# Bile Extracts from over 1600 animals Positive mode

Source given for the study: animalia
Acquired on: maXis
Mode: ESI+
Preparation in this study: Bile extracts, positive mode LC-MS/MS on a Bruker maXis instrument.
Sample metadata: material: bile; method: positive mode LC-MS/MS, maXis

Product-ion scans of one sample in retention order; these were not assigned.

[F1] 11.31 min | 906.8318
strong (>30%): 226.951 362.924
medium (5-30%): 430.912 294.941 498.896 158.962 227.955
weak (<5%): 216.924 566.878 298.025 135.005 228.953 431.910 176.065 363.921

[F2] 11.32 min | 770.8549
strong (>30%): 226.951
medium (5-30%): 158.965 362.925 294.942 430.909

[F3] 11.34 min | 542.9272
strong (>30%): 135.000
medium (5-30%): 270.979 200.953 158.962 134.022 540.529 200.918 226.944 311.301 405.085 132.988
weak (<5%): 217.047 158.940 202.976

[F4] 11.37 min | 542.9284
strong (>30%): 135.002 200.954
medium (5-30%): 270.977 203.070 226.951 162.047 540.548 204.983 158.962 132.989 291.063 311.286 342.216 475.014
weak (<5%): 134.011 474.977

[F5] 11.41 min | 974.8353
strong (>30%): 226.952 362.925 430.915 972.281 973.286
medium (5-30%): 971.280 498.905 158.962 294.937 973.154 566.889 135.001 270.979 200.960 702.886
weak (<5%): 474.928 972.076 176.058 406.954 842.480 972.142 564.913 431.919 146.994 634.868 597.511 633.119 241.059 405.954 500.053 722.221

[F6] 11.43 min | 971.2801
strong (>30%): 971.278 226.951
medium (5-30%): 362.929 430.909 498.904 355.070 158.962 357.065 566.889 270.979 294.938 359.036 430.093 356.067 431.088 299.059
weak (<5%): 360.005 429.075 371.106 770.840 358.067 134.998 361.031 223.066 494.919 373.089 191.037 226.885 358.953 200.944 271.947 106.952 363.923 710.186 481.202 634.871

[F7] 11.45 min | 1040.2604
strong (>30%): 226.952 430.915 362.924 971.269 475.121 498.906 541.116 972.273
medium (5-30%): 973.283 542.114 973.242 476.131 549.134 543.119 566.897 974.325 158.959 702.854 294.938 634.841 973.165 467.101 975.283 402.111 616.141 615.149 974.272 401.087 474.901 634.894 468.103 550.094 270.974 617.139 469.104 216.920

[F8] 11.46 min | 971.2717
strong (>30%): 971.277 226.948
medium (5-30%): 430.916 356.067 362.933 355.058 299.061 357.061 361.036 371.104 270.973 360.038 429.095 431.091 358.063
weak (<5%): 498.895 301.057 430.088 294.945 223.064 300.053 284.992 446.111 373.087 359.048 167.047 225.036 447.112 566.871 357.030 200.956 358.012 372.096 445.128 354.893 356.009

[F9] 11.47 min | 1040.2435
strong (>30%): 226.950 430.919 362.928 475.119 974.279 541.105
medium (5-30%): 972.267 971.282 973.264 477.126 476.127 294.943 498.902 401.105 566.874 542.124 616.143 467.098 550.135 971.186 550.163 543.107 294.877 702.860 158.932 635.844 542.069 634.821 617.143 634.878 312.022 327.075 770.840 270.975 566.839 976.273

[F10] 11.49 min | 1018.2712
strong (>30%): 1018.265 270.980 226.947
medium (5-30%): 406.950 355.074 474.946 430.920 239.076 200.952 542.915 301.051 356.074 372.093 373.115 472.891 225.054 338.959 237.073 883.793 241.070 540.892 362.901 168.050 373.225 135.003 375.098
weak (<5%): 371.097 404.919 361.019 223.067 269.965 294.938 299.047 336.935 429.083 247.205

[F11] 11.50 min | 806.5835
strong (>30%): 670.615 226.953 671.619
medium (5-30%): 671.575 270.977 158.959 672.630 146.982 362.921 362.898 674.608 670.500 747.505 270.936 670.460 671.385 200.959

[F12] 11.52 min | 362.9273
strong (>30%): 158.964
medium (5-30%): 226.950 361.140 360.309 162.048 360.357 360.198 361.338
weak (<5%): 360.271 227.968 279.109

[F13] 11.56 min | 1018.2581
strong (>30%): 1018.259
medium (5-30%): 270.979 226.947 355.065 237.072 357.067 430.926 406.950 158.970 356.070 200.951 430.082 474.934 361.024 371.100 299.055
weak (<5%): 542.874 372.103 542.942 375.061 285.006 446.126 239.100 360.026 540.872 431.087 269.986 472.895 311.100 294.941 608.862 223.052 404.906 358.069 338.962 238.064

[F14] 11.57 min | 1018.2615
strong (>30%): 1018.258
medium (5-30%): 226.951 270.975 474.947 355.062 158.959 299.058 406.950 430.909 357.074 362.923 237.088
weak (<5%): 883.774 237.059 336.920 356.062 359.028 300.052 225.039 371.104 200.951 360.022 239.098 429.088 404.896 358.070 361.009 372.102 294.934 365.021 237.029 285.007 176.063 472.904 640.545 498.891

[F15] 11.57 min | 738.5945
strong (>30%): 670.605 671.603
medium (5-30%): 226.948 158.963 270.980 674.589 672.583 176.065 672.625
weak (<5%): 670.400 243.935 135.001 200.944 670.467 162.053 682.405 312.041 343.112 258.982 671.510

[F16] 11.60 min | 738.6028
strong (>30%): 670.605 671.610 226.953
medium (5-30%): 672.612 270.980 158.954 135.002 270.952 227.950 430.914 671.526 226.899
weak (<5%): 736.486 216.940 329.227

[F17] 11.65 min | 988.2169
strong (>30%): 988.215 226.954
medium (5-30%): 357.062 362.925 447.904 158.964 780.541 270.978 852.716 294.942 781.537 298.972 135.000 361.024 158.945 430.096 379.894 355.072 314.992 373.096 359.004 335.005 357.037 406.937 430.906 312.040 167.031 381.095 383.136 299.049 301.066 417.063 360.022 227.955 365.247 371.093

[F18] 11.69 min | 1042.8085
strong (>30%): 226.952 430.911 362.929 294.943 498.887
medium (5-30%): 634.849 566.885 228.958 158.945 431.904 363.921 404.918 702.861 515.902 635.808 363.043 294.892 432.924 270.977 566.718 239.229 158.968 374.200 482.935 158.921 465.218 158.902 501.932 838.842

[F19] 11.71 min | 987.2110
strong (>30%): 987.209 226.950
medium (5-30%): 356.071 158.963 362.925 355.065 371.102 359.028 294.933 378.907 299.063 227.952 284.999 447.903 270.975 780.539 465.201 406.951 301.045 634.883 200.946
weak (<5%): 373.097 448.137 300.065 429.091 498.899 223.076 355.028 360.034 985.250 373.201 566.892 597.497 515.985 431.085 713.957

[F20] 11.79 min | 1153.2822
strong (>30%): 1153.280 1151.285
medium (5-30%): 355.066 357.069
weak (<5%): 373.095 356.068 371.096 1151.022 372.097 431.088 429.087 447.119

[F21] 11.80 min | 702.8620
strong (>30%): 226.950 158.963
medium (5-30%): 362.924 294.938 226.897
weak (<5%): 227.956

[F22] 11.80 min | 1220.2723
strong (>30%): 541.117 1153.286 542.121 543.114 615.134 1151.280 467.100
medium (5-30%): 655.131 1152.279 1154.286 656.132 616.138 468.102 1155.289 285.036 730.152 657.125 617.124 689.159 507.094 581.092 544.123 581.117 469.092 433.068 729.153 1151.167 211.014 359.056 582.114 690.149 658.138 618.127 691.152 542.022 583.109

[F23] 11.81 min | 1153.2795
strong (>30%): 1153.282 1151.280
medium (5-30%): 355.067
weak (<5%): 356.071 371.095 357.069 373.094

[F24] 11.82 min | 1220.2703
strong (>30%): 541.117 542.116 1152.286 1153.280 615.136 1151.273 655.127
medium (5-30%): 1154.275 467.102 543.119 1155.290 656.131 616.136 544.111 581.110 657.128 729.158 617.130 730.152 1156.277 469.088 285.041 211.014 1153.162 468.086 729.107 731.152 582.126 618.130 1154.160 540.991 583.108 658.134 656.076
weak (<5%): 359.050 691.142

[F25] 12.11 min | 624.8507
strong (>30%): 622.027 226.948 216.921 158.965
medium (5-30%): 200.951 623.023 218.913 540.013 393.967 621.910 134.997 494.009 226.913 477.987 149.019
weak (<5%): 558.030 621.847 331.948 148.941 622.520 283.266 621.794 362.916 540.991 253.955 351.844 216.885 270.970 286.877 455.997 226.889

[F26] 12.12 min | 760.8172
strong (>30%): 184.073 226.951
medium (5-30%): 216.922 158.966 352.893 185.075
weak (<5%): 218.918 200.948 362.903 362.926

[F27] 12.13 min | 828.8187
strong (>30%): 226.951 216.924
medium (5-30%): 200.951 352.895 420.873 158.964 362.921 352.846 294.919 218.919 354.893 404.912 422.887 336.930 270.981 649.523 430.897 488.864
weak (<5%): 216.885 270.951 690.628 353.905 336.909 243.936 354.858 284.901 226.886 490.870 200.926 352.772 498.908 184.060 197.098 146.978 499.867 566.869

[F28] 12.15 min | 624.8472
strong (>30%): 622.030 158.962 226.950 216.921
medium (5-30%): 621.933 623.015 200.952 540.005 218.924 218.903 541.014 558.014 294.938 415.990 476.000 477.989 455.990
weak (<5%): 331.938 540.958 217.948 353.957 413.943 622.857 106.043 352.903 288.995 621.871 225.987 393.961 291.943

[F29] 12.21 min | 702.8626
strong (>30%): 226.950 184.072
medium (5-30%): 158.963 362.921 294.937
weak (<5%): 227.952 430.917

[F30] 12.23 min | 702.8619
strong (>30%): 226.949
medium (5-30%): 184.072 158.962 362.926 430.909
weak (<5%): 294.939
